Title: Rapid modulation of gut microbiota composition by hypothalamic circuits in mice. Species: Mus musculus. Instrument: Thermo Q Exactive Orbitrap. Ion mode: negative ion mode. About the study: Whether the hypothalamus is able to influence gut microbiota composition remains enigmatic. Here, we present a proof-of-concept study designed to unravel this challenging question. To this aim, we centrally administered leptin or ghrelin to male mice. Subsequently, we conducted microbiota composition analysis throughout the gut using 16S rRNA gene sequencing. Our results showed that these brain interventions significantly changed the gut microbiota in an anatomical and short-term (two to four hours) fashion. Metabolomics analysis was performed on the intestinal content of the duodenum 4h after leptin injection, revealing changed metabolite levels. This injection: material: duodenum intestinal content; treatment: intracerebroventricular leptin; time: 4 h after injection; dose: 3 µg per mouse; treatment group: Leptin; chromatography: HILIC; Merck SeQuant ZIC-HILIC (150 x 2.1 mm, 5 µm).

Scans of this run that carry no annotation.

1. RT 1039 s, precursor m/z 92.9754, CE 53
68.713: 999
53.726: 993
82.494: 986
70.897: 870
71.653: 847

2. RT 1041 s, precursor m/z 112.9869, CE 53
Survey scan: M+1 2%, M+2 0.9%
68.996: 999
112.987: 39

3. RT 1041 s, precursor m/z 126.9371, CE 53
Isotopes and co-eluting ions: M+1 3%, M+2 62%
82.947: 999
52.609: 72
63.693: 72
98.565: 69
109.721: 66
54.304: 63
117.054: 62
52.182: 57

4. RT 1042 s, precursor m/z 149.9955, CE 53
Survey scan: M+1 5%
149.996: 999
91.989: 790
114.817: 647
133.598: 552
56.104: 542
56.403: 490
74.338: 484
56.538: 459
51.454: 428

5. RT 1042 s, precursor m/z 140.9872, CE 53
91.990: 999
81.852: 454
126.535: 446
65.795: 441
117.725: 427
138.425: 417
73.043: 405
113.382: 397
51.397: 333
56.528: 325

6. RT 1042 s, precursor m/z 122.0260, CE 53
61.988: 999
94.031: 468
122.026: 377
91.994: 329
65.988: 197

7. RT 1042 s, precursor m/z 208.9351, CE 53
68.996: 999
81.116: 933
182.225: 882
91.990: 862
99.956: 854

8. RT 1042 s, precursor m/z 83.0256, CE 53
83.026: 999
67.961: 298
70.798: 283

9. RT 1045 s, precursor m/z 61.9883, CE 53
61.988: 999

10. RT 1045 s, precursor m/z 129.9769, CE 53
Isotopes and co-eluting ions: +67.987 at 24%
61.988: 999
91.991: 51

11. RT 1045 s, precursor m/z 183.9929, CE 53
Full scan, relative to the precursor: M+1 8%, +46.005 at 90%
68.996: 999
69.999: 420
113.990: 138
112.987: 124
57.976: 60
52.929: 48

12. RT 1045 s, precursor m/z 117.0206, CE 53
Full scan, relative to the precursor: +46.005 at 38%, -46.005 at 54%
73.030: 999
99.927: 249
117.021: 231
91.992: 191
84.901: 144

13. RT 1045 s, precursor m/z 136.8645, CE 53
136.864: 999
74.338: 359
74.815: 310
107.956: 310

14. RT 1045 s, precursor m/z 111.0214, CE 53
59.323: 999
78.853: 994
77.934: 952
111.022: 941
78.913: 928
50.269: 772

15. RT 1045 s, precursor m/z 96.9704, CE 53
78.959: 999
79.958: 442
91.992: 65

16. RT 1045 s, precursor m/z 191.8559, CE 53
61.988: 999
145.863: 537
91.989: 326
121.123: 279
94.869: 243
127.000: 225

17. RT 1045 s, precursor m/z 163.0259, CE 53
61.988: 999
91.991: 939
51.044: 269

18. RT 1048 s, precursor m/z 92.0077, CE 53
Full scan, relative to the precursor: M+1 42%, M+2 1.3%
65.674: 999
71.207: 935
62.669: 840
54.850: 767
56.537: 743
55.451: 696

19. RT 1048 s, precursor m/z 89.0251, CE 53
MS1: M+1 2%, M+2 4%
89.025: 999
71.014: 40
66.977: 16
68.064: 16

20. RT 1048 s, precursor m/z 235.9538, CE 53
61.988: 999
134.185: 35
108.961: 34
172.525: 33
180.527: 32

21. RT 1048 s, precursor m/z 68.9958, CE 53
53.389: 999
52.978: 914

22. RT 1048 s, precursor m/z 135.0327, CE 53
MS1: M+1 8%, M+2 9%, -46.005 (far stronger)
92.026: 999
135.033: 559
89.025: 406
65.015: 358
66.010: 237
91.990: 139
54.918: 112

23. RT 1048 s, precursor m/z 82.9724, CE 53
63.612: 999
70.572: 863
54.338: 830
62.155: 815
62.107: 741
54.097: 736
52.653: 704
50.419: 640

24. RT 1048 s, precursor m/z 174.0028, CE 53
61.988: 999
91.992: 125
77.081: 108
74.959: 97
54.995: 90

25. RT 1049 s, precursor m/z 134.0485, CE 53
134.049: 999
107.038: 326
124.945: 264
85.005: 220
130.884: 208

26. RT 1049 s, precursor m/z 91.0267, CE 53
56.820: 999
60.544: 976
50.384: 853

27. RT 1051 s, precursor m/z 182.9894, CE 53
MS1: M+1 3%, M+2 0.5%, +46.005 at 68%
68.996: 999
112.987: 269

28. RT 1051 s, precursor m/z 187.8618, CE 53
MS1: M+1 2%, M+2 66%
61.988: 999
141.869: 600
159.880: 389
187.862: 84

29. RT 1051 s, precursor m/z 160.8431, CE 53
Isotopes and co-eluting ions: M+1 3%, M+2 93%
160.843: 999
143.787: 97
118.378: 91
84.654: 86
81.088: 84
112.243: 82

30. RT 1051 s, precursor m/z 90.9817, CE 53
60.149: 999
72.919: 991
55.092: 933
59.304: 923
52.615: 884
52.327: 880
53.245: 845
